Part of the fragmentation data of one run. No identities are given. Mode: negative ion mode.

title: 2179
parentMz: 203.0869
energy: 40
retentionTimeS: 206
51.965 <4>
59.014 <82>
74.025 <4>
90.095 <4>
150.878 <4>
165.837 <8>
201.071 <37>
203.087 <100>
END

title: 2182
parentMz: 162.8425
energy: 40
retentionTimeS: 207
127.874 <1>
162.842 <100>
END

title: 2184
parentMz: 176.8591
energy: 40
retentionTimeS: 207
59.014 <2>
78.960 <2>
82.954 <4>
176.859 <100>
END

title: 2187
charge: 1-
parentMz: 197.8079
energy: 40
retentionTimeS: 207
160.842 <37>
162.839 <100>
197.808 <69>
END

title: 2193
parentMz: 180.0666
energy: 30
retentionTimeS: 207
50.054 <23>
72.009 <26>
78.986 <100>
119.051 <24>
180.066 <70>
END

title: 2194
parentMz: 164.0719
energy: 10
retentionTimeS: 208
163.794 <1>
163.804 <1>
163.812 <1>
163.840 <100>
163.869 <1>
163.877 <1>
163.897 <1>
END

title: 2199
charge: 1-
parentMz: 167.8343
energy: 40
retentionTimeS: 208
167.797 <1>
167.834 <100>
END

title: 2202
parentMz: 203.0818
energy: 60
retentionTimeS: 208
51.063 <9>
59.014 <100>
91.951 <8>
124.138 <9>
201.071 <85>
END

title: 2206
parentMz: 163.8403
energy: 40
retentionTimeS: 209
163.793 <1>
163.804 <1>
163.840 <100>
163.897 <1>
END

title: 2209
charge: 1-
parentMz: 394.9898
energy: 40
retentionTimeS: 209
78.960 <9>
111.020 <13>
116.960 <4>
138.921 <100>
144.954 <14>
168.932 <57>
170.971 <7>
186.942 <5>
201.072 <29>
202.079 <84>
203.087 <78>
210.944 <6>
232.970 <3>
238.937 <13>
240.952 <4>
254.967 <4>
264.953 <3>
265.251 <3>
282.964 <10>
394.991 <55>
END

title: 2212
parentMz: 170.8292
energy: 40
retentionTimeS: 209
66.010 <1>
96.961 <1>
120.978 <1>
127.076 <1>
128.901 <2>
145.027 <1>
169.209 <1>
170.832 <100>
END

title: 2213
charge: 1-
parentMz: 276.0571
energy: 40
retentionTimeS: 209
50.911 <3>
59.014 <5>
89.025 <4>
90.028 <3>
101.025 <4>
201.072 <30>
202.079 <100>
203.087 <80>
END

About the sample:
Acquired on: Thermo Orbitrap Exploris 120
Preparation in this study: Colon (25 mg) homogenised in cold 80% methanol, dried, reconstituted; HILIC ( Premier ZHILIC) on Orbitrap Exploris 120, negative ESI, m/z 70-1050, pooled QC runs.
Run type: pooled QC
Sample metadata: chromatography: HILIC; Premier ZHILIC column (2.1 × 100 mm, 1.7 μm); material: Colon
Study: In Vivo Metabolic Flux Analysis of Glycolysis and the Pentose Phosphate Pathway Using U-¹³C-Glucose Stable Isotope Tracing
